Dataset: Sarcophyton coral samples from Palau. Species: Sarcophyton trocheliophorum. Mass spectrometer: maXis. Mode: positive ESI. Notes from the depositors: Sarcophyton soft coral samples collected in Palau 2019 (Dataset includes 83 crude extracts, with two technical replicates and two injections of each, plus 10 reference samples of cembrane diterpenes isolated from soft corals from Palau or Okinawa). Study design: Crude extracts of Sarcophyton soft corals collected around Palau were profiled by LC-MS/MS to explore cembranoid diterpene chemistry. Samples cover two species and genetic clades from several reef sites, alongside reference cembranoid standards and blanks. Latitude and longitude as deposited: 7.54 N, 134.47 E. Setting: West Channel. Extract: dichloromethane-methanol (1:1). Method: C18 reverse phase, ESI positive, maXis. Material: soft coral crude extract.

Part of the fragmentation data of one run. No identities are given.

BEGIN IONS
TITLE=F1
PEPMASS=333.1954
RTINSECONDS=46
93.037 444
105.039 985
107.056 437
109.034 656
119.057 972
121.036 589
123.052 477
131.058 771
133.074 869
135.053 873
143.060 999
145.075 886
147.055 702
147.091 554
149.071 548
157.077 798
159.056 408
159.093 655
161.073 757
163.052 529
169.078 507
171.095 891
173.074 518
175.088 592
183.095 561
185.111 457
197.113 480
199.090 422
END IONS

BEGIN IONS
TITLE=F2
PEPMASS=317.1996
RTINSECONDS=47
93.037 774
95.017 551
95.054 433
105.039 721
107.055 879
109.035 550
119.057 909
121.071 445
131.058 814
133.074 866
135.054 668
143.059 757
145.076 734
147.056 446
147.091 461
149.070 561
157.076 900
159.057 452
159.094 999
161.072 684
169.079 516
171.093 505
173.074 505
173.109 520
175.090 680
183.095 392
197.113 437
211.130 481
END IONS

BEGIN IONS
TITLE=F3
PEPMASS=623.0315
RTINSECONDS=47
289.931 42
331.942 108
351.953 53
353.943 46
393.965 152
413.969 97
415.966 109
455.983 136
457.980 42
475.989 173
477.986 268
478.986 47
540.004 792
541.005 96
558.014 269
623.033 999
END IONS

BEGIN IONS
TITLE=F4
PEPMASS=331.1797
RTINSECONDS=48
91.021 489
93.037 432
95.017 455
105.039 999
107.055 460
109.035 398
119.057 820
121.061 909
123.052 414
131.057 565
133.073 600
135.054 702
143.059 773
145.076 731
147.055 539
149.071 646
157.078 736
159.057 480
159.093 393
161.073 558
163.052 478
169.078 533
171.093 661
173.073 585
175.090 674
177.068 411
183.096 511
187.090 404
END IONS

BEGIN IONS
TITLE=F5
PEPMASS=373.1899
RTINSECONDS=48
93.037 33
105.040 26
107.055 40
109.034 26
119.055 36
123.051 28
131.058 53
135.053 46
145.075 42
147.053 36
147.090 27
157.077 53
159.092 34
161.071 31
163.052 32
163.088 33
165.092 27
171.094 30
173.075 67
175.090 36
177.071 29
185.111 47
195.089 27
247.114 36
355.179 41
357.156 66
371.174 214
373.190 999
END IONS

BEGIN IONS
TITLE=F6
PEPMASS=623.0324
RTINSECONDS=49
269.924 38
289.929 70
311.936 38
331.944 86
333.939 40
351.951 48
393.963 139
413.972 111
415.967 89
455.983 122
457.979 51
475.988 193
477.986 282
540.004 832
541.009 106
558.015 271
623.032 999
END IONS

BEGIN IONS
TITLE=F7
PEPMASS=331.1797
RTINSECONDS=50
91.021 548
105.039 757
107.055 594
109.034 576
119.057 999
121.068 505
123.052 540
131.058 770
133.073 541
135.053 856
143.060 612
145.076 983
147.056 509
147.091 454
149.071 804
155.062 400
157.077 600
159.057 521
159.092 699
161.073 859
165.067 525
169.080 725
171.095 457
173.073 725
175.089 820
183.095 416
187.090 405
201.108 433
END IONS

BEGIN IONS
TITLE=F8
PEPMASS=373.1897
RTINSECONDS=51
91.020 33
93.036 30
107.053 30
119.056 33
121.035 34
121.072 34
131.057 33
133.075 46
135.054 41
145.075 43
147.056 32
151.053 37
151.087 29
159.094 45
161.072 38
165.093 35
169.078 31
171.094 33
173.073 36
175.050 29
175.088 38
177.068 41
343.176 37
355.180 37
357.155 32
357.194 33
371.174 253
373.189 999
END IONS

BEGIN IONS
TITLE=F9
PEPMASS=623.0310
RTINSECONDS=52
331.945 82
351.951 48
393.963 186
413.969 117
415.966 113
455.981 180
457.980 46
475.989 190
477.986 317
540.005 792
541.006 102
558.016 247
623.031 999
END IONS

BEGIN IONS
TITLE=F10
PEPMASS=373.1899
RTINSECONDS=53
91.020 48
93.037 37
95.016 37
105.039 63
109.036 63
121.071 34
131.058 41
133.075 44
145.075 61
147.055 47
147.094 48
155.060 40
157.077 41
159.058 42
159.093 47
161.073 49
171.093 41
173.074 62
175.051 36
175.090 66
177.068 40
183.095 36
315.147 40
355.174 72
357.159 69
371.139 55
371.174 333
373.189 999
END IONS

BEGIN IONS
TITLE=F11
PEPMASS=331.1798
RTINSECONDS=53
91.021 435
93.037 504
105.039 866
107.055 686
109.034 389
119.057 797
131.059 829
133.074 834
135.054 610
143.059 699
145.076 999
147.055 590
149.070 549
155.061 458
157.076 834
159.056 672
159.093 416
161.072 861
163.051 696
163.088 392
169.078 536
171.094 460
173.074 682
175.090 679
183.094 511
187.091 469
195.096 473
197.112 442
END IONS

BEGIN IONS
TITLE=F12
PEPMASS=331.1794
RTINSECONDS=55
95.016 511
105.040 630
107.055 659
119.056 577
121.036 415
123.052 463
131.058 826
133.074 684
135.053 999
143.060 673
145.076 781
147.055 770
149.071 691
157.076 946
159.093 618
161.072 733
163.052 798
169.079 406
171.095 420
173.073 534
173.111 450
175.090 498
177.070 400
183.096 546
187.090 558
195.098 559
197.113 455
199.092 583
END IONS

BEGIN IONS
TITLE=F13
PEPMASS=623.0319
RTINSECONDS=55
289.931 45
331.943 65
351.952 53
373.955 38
393.962 137
413.968 101
415.965 76
455.983 142
457.976 44
475.990 153
477.985 287
540.004 784
541.008 97
558.016 221
623.032 999
END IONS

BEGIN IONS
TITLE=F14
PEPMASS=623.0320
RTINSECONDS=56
269.923 41
289.931 57
331.943 75
351.950 54
353.945 42
393.964 181
413.971 96
415.967 131
455.983 165
457.981 50
475.989 172
477.986 313
478.981 38
540.004 920
541.007 81
558.014 262
623.032 999
END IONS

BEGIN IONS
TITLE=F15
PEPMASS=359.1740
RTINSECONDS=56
95.016 73
95.052 88
105.041 130
107.057 73
109.035 88
119.057 204
131.059 112
133.073 168
135.052 86
143.059 93
145.074 180
147.056 110
147.089 100
149.069 90
157.077 147
159.055 87
161.072 125
169.080 106
171.093 121
173.073 72
175.056 128
177.069 82
183.096 76
209.112 79
217.064 438
357.158 192
357.196 190
359.174 999
END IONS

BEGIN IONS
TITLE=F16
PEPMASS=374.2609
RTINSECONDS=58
58.028 46
81.035 40
95.016 56
105.039 65
107.056 67
119.057 43
133.075 53
135.053 85
143.061 45
145.075 68
147.054 80
155.062 54
157.078 62
159.094 48
161.072 51
163.053 85
171.094 41
173.073 62
175.090 64
177.070 58
185.113 43
187.089 44
189.070 63
213.108 53
357.159 44
359.173 54
372.181 56
374.261 999
END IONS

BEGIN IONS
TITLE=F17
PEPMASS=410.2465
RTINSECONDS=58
88.042 72
93.038 88
95.017 57
105.039 94
109.034 58
119.057 145
123.053 58
131.058 77
133.074 129
135.053 69
145.075 116
147.090 70
149.071 82
151.088 98
157.077 69
159.092 68
165.068 62
175.090 71
183.094 61
354.234 103
390.211 999
391.213 281
392.210 312
393.214 94
407.198 83
408.204 122
408.266 181
410.248 215
END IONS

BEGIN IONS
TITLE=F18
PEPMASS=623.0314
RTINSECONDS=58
269.924 37
289.929 45
331.943 89
333.935 39
351.950 90
353.948 38
393.965 154
413.971 99
415.967 92
455.983 136
457.978 48
475.990 191
477.985 358
540.004 823
541.005 87
558.015 260
623.031 999
END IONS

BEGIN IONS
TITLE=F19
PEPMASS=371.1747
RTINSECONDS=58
93.037 122
105.040 158
107.054 150
109.036 125
111.051 110
119.056 228
121.035 116
121.073 126
131.058 141
133.075 200
135.054 147
137.068 107
145.076 191
147.054 87
149.072 108
159.058 97
159.094 125
161.073 130
163.052 114
163.086 101
171.093 169
173.073 108
175.051 124
175.089 165
177.069 142
191.086 88
369.196 100
371.174 999
END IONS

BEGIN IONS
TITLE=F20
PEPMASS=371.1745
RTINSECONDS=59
81.034 76
105.039 97
107.055 135
119.057 113
121.036 78
121.072 89
123.055 90
131.058 117
133.075 150
135.053 92
143.058 87
145.077 123
147.093 130
149.072 88
157.076 128
159.093 75
161.076 74
163.090 112
166.062 101
171.095 93
175.050 91
177.068 148
185.110 73
187.089 76
353.167 80
355.183 75
369.158 94
371.174 999
END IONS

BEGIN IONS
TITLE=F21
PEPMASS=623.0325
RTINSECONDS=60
291.926 35
331.943 66
351.950 64
373.956 39
393.961 156
413.971 101
415.967 101
455.983 154
457.977 46
475.990 155
477.986 315
540.004 760
541.005 127
558.014 213
623.032 999
END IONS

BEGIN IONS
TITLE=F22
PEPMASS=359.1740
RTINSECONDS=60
93.037 55
105.038 92
107.054 94
119.057 71
123.052 53
128.032 40
131.057 49
133.075 87
135.053 96
143.058 90
147.056 44
151.051 48
157.077 109
159.056 41
159.094 66
163.050 41
171.095 72
175.088 57
177.068 47
181.079 48
183.096 55
195.096 64
197.113 76
203.089 44
217.065 138
343.185 46
357.190 132
359.174 999
END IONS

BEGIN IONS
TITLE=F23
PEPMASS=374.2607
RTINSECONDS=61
95.053 179
105.039 164
107.054 112
119.057 190
121.072 119
123.053 90
131.059 176
133.074 185
135.054 136
147.054 151
157.077 177
159.058 129
159.094 184
161.071 96
163.052 140
166.065 219
171.096 134
175.089 90
177.070 222
185.078 94
189.067 92
191.085 121
233.134 162
329.200 107
357.160 96
359.175 95
372.178 284
374.260 999
END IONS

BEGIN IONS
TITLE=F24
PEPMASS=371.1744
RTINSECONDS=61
79.020 55
105.038 68
107.055 104
109.034 89
119.055 101
123.051 52
131.061 54
133.074 105
135.054 94
145.075 74
147.053 69
149.072 110
153.066 58
157.078 95
161.071 56
163.053 80
169.077 80
171.094 83
173.070 50
175.090 66
177.069 61
187.092 57
189.069 49
197.114 54
355.180 78
369.163 90
369.197 87
371.175 999
END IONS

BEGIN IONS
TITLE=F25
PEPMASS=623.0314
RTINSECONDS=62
269.921 39
289.929 53
290.914 38
291.925 40
331.944 92
351.949 63
353.947 47
393.964 151
413.970 93
415.967 92
455.983 143
475.991 147
477.985 284
478.983 40
540.004 823
541.005 83
558.015 244
559.022 43
623.032 999
END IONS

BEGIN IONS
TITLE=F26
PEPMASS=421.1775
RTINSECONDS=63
105.038 169
123.053 112
145.075 170
147.054 112
149.069 121
151.049 122
159.094 123
163.052 118
165.067 127
169.078 103
177.069 157
233.061 149
301.128 102
317.161 176
345.160 109
347.132 139
357.157 109
361.157 118
361.184 123
375.169 154
387.171 295
388.173 107
389.184 326
391.172 144
391.201 138
401.184 114
419.198 999
421.177 599
END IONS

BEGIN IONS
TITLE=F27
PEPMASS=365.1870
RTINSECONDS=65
91.021 493
93.037 474
105.038 525
107.055 580
109.034 469
119.056 686
123.052 650
131.059 770
133.074 801
135.054 832
137.033 359
143.059 648
145.076 999
147.056 589
147.092 527
149.071 794
151.050 433
157.077 688
159.055 472
159.092 531
161.073 580
163.051 430
169.078 363
173.073 544
175.089 431
183.095 436
189.071 435
363.171 371
END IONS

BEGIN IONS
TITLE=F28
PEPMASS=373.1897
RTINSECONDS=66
91.019 30
93.037 50
95.017 59
95.053 38
105.039 65
109.035 53
119.057 36
131.058 43
133.072 43
135.055 33
145.074 49
147.053 33
149.069 32
157.076 48
159.054 31
159.093 51
161.072 33
163.051 39
173.073 32
177.067 40
189.066 47
197.112 29
209.068 31
213.110 32
355.177 75
359.172 45
371.175 510
373.190 999
END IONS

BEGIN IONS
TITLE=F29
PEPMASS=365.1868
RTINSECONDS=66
91.021 525
105.039 720
107.053 495
109.034 688
117.040 425
119.057 662
121.036 468
123.052 451
129.042 432
131.059 580
133.073 581
135.054 807
137.069 510
143.059 754
145.076 999
147.055 602
149.071 681
157.076 695
159.094 487
161.072 690
165.068 444
169.078 441
173.073 751
175.053 423
175.089 511
177.067 590
199.092 464
363.166 452
END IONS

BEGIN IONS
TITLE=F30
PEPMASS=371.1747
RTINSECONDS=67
79.019 74
95.053 74
105.039 115
107.055 64
111.051 59
119.057 68
121.036 66
121.073 56
131.059 90
133.074 51
135.053 53
135.089 86
137.069 51
143.060 52
145.076 59
147.055 61
149.034 70
149.070 104
161.072 61
163.088 59
171.095 57
175.088 62
328.215 68
353.163 59
355.180 88
369.160 92
369.196 73
371.174 999
END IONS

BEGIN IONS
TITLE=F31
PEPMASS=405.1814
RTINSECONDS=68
163.050 76
169.080 74
175.049 101
177.063 75
192.079 82
203.051 102
207.105 88
215.090 80
233.097 107
247.117 90
301.166 106
331.141 96
341.161 78
347.172 103
357.159 151
358.230 112
359.173 119
360.245 79
371.174 77
373.152 83
373.189 74
375.162 77
385.147 83
387.170 188
389.185 168
403.168 305
403.200 254
405.182 999
END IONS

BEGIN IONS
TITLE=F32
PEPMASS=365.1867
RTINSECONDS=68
91.021 410
105.039 925
107.055 678
109.034 541
119.057 999
121.036 533
121.073 392
123.052 439
131.057 673
133.074 440
135.053 618
143.058 597
145.076 726
147.057 459
149.072 507
155.061 537
157.077 595
159.056 452
159.094 519
161.071 500
163.052 561
171.094 444
173.073 622
175.052 446
175.090 445
177.068 442
197.112 593
199.093 529
END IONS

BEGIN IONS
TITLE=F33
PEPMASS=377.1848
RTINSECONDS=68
93.036 72
95.018 80
95.053 72
105.039 100
107.055 124
109.034 77
119.057 70
121.035 77
121.072 81
129.045 72
131.059 111
135.054 114
143.059 86
145.075 105
147.055 97
161.036 90
161.072 133
163.052 100
169.080 139
171.093 67
173.074 127
175.052 78
175.091 109
185.109 85
359.176 262
375.172 352
375.205 817
377.185 999
END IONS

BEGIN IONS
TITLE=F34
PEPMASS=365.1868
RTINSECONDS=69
91.021 607
93.037 601
95.017 383
105.039 828
107.054 411
109.034 442
117.041 438
119.057 687
121.037 451
123.052 568
131.058 747
133.074 999
135.055 728
137.070 426
143.059 540
145.075 806
147.055 665
149.071 470
151.050 460
157.077 529
159.057 772
159.093 527
161.072 837
163.051 519
169.080 478
173.074 512
177.069 395
201.107 412
END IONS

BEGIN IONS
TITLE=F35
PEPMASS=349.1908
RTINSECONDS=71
93.037 405
95.016 370
105.039 501
107.055 573
109.035 611
119.056 763
121.036 387
123.052 416
131.059 649
133.074 803
135.053 999
143.060 615
145.076 683
147.055 649
149.070 551
157.077 695
159.056 487
159.092 704
161.073 916
163.052 360
165.068 422
169.079 601
171.093 399
173.074 426
175.053 456
175.090 460
185.075 430
187.089 426
END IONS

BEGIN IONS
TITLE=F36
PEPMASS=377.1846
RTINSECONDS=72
95.053 143
105.039 284
107.054 193
119.055 325
121.036 200
131.058 189
133.074 358
135.054 147
143.060 227
145.074 228
147.055 151
149.070 221
157.076 184
159.056 167
159.093 289
163.053 154
171.092 141
173.073 209
173.111 142
177.068 169
185.110 156
357.157 150
359.177 244
374.259 173
375.170 999
375.203 813
375.261 228
377.186 990
END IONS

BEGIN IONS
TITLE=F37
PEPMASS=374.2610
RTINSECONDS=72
81.035 69
93.037 88
105.040 110
107.055 149
117.040 88
119.057 92
121.073 97
131.057 110
133.073 105
135.054 82
143.060 147
145.075 162
147.056 88
157.077 101
159.092 119
163.052 195
166.063 198
167.069 110
169.078 70
171.094 102
173.074 85
175.089 68
177.069 254
189.071 83
191.086 69
213.108 70
372.178 227
374.260 999
END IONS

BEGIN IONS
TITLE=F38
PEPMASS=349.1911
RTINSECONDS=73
91.021 466
93.037 515
95.017 525
105.039 999
107.054 735
109.034 572
119.056 795
121.036 472
123.052 558
131.058 777
133.075 721
135.054 965
143.059 793
145.075 929
147.055 783
149.071 633
155.062 571
157.078 860
159.055 546
159.092 686
161.072 707
163.051 846
165.066 450
169.079 833
173.074 689
175.090 455
177.069 575
183.094 518
END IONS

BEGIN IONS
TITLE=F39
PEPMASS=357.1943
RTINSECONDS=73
105.038 115
107.055 126
109.069 93
119.056 167
129.039 100
133.074 139
135.054 193
135.089 138
137.069 92
143.059 253
145.075 98
147.091 148
149.072 115
156.070 127
157.077 119
159.056 94
159.093 133
163.052 285
170.051 115
171.097 137
173.076 112
183.095 129
191.087 93
197.030 110
197.113 92
233.097 122
355.182 446
357.193 999
END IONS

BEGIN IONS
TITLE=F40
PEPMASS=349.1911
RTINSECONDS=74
91.021 407
93.038 699
95.016 428
105.039 826
107.056 752
109.034 742
119.057 869
123.052 406
131.058 898
133.074 788
135.053 877
143.060 914
145.076 999
147.054 803
149.071 704
157.077 697
159.057 648
159.092 427
161.072 728
163.052 512
169.078 523
171.094 606
173.074 608
175.053 405
175.090 763
177.070 406
183.095 608
187.090 560
END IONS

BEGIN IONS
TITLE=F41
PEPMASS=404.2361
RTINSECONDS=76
96.049 20
119.056 19
133.074 24
145.075 32
147.056 20
149.071 24
151.049 21
157.076 19
159.092 19
160.090 20
163.052 29
169.078 24
171.094 20
173.073 21
175.053 31
177.068 38
187.091 26
191.075 31
192.082 71
193.088 50
205.091 70
206.097 21
215.089 33
251.110 26
340.216 58
358.228 999
359.232 215
360.235 27
END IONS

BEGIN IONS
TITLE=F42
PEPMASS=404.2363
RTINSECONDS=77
96.049 27
105.039 34
107.055 31
119.056 32
131.059 27
145.075 42
147.057 30
149.070 31
159.092 28
161.072 27
163.051 41
169.078 25
173.075 33
175.051 36
177.070 38
191.081 40
192.081 62
193.088 76
204.082 24
205.090 92
206.096 34
215.089 39
251.110 32
340.217 66
358.228 999
359.232 214
360.233 28
387.170 31
END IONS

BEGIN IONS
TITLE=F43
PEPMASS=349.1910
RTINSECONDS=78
91.022 442
105.039 827
107.055 618
109.034 638
119.056 943
121.036 460
121.073 465
123.051 590
131.059 999
133.074 725
135.054 863
143.059 727
145.075 956
147.056 571
147.092 431
149.072 666
157.077 792
159.056 504
159.093 614
161.072 775
163.051 563
171.093 505
173.073 889
175.089 596
177.070 442
183.095 462
197.112 426
199.091 429
END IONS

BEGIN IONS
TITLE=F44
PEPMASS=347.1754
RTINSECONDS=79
93.036 431
95.016 603
105.039 883
107.055 587
109.034 588
119.057 883
123.052 559
129.042 429
131.058 580
133.074 589
135.053 928
143.060 538
145.075 999
147.055 631
149.071 894
155.062 588
157.078 934
159.056 540
159.093 631
161.072 751
163.052 828
169.079 492
171.094 466
173.074 681
175.091 459
183.095 520
195.096 557
197.112 550
END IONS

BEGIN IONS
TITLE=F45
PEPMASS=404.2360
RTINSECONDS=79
117.041 65
121.071 64
145.074 72
147.055 60
159.093 81
171.095 59
173.075 59
193.088 61
205.089 87
233.100 94
259.079 78
259.115 82
271.081 220
340.219 71
357.150 64
358.229 999
359.137 69
359.175 79
359.232 209
371.171 88
373.156 145
385.158 61
386.179 59
387.172 91
389.190 74
401.189 61
402.191 108
404.237 87
END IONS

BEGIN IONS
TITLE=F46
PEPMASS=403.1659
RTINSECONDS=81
107.054 31
119.056 48
143.060 38
145.076 32
147.054 30
149.071 32
163.050 45
173.076 36
175.053 28
177.069 50
189.070 31
192.082 84
193.088 58
205.091 62
206.096 33
215.088 44
217.104 31
219.110 31
271.079 76
301.166 28
330.236 31
340.217 67
358.229 999
359.231 227
373.156 71
387.171 41
401.187 231
403.168 197
END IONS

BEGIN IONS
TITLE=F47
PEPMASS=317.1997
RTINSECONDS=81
91.021 498
93.038 582
95.017 436
95.053 444
105.039 828
107.054 625
109.034 549
119.057 987
121.072 719
131.057 680
133.075 999
135.053 632
143.060 687
145.076 858
147.054 593
147.092 606
149.071 462
157.076 803
159.057 456
159.093 795
161.071 543
163.087 468
171.094 526
173.075 469
173.110 444
175.089 640
183.097 507
185.112 475
END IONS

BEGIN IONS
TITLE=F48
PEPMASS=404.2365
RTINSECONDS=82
96.048 33
105.038 29
119.057 24
135.054 24
143.059 35
145.075 40
149.035 27
149.071 30
157.077 23
163.051 36
169.078 43
171.093 26
175.054 27
177.069 55
189.069 26
191.079 36
192.081 68
193.088 61
205.091 81
206.096 31
215.088 47
219.106 27
271.079 34
340.218 52
358.229 999
359.232 219
360.236 35
373.154 24
END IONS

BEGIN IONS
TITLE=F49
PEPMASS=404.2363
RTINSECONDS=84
105.039 30
107.054 26
119.056 37
131.059 33
133.074 27
135.053 29
143.060 26
145.075 39
147.054 26
149.071 25
163.051 34
173.074 27
175.054 33
177.069 59
177.092 26
187.091 28
191.077 36
192.081 80
193.088 78
205.090 77
206.096 27
215.088 34
271.081 40
340.219 64
358.229 999
359.232 216
360.235 31
373.153 27
END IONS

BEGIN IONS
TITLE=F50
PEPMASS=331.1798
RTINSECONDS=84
93.037 433
95.017 507
105.039 761
107.054 516
119.057 853
121.072 491
123.052 391
131.057 690
133.074 500
135.053 490
143.060 566
145.075 902
147.056 529
149.070 545
155.062 416
157.078 779
159.056 378
159.093 569
161.072 999
163.051 386
169.077 658
171.094 548
173.073 480
175.054 379
175.088 450
177.071 412
183.094 539
195.095 450
END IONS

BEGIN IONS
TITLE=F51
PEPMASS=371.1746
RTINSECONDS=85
91.021 36
93.037 41
95.015 38
105.038 78
107.056 65
109.035 72
109.071 49
119.056 51
121.037 44
121.072 49
133.075 66
135.055 37
135.089 44
145.076 55
151.051 52
157.078 56
161.071 38
163.089 39
201.107 56
233.098 93
247.114 92
315.146 44
353.127 37
353.162 48
355.179 61
369.156 138
369.199 53
371.174 999
END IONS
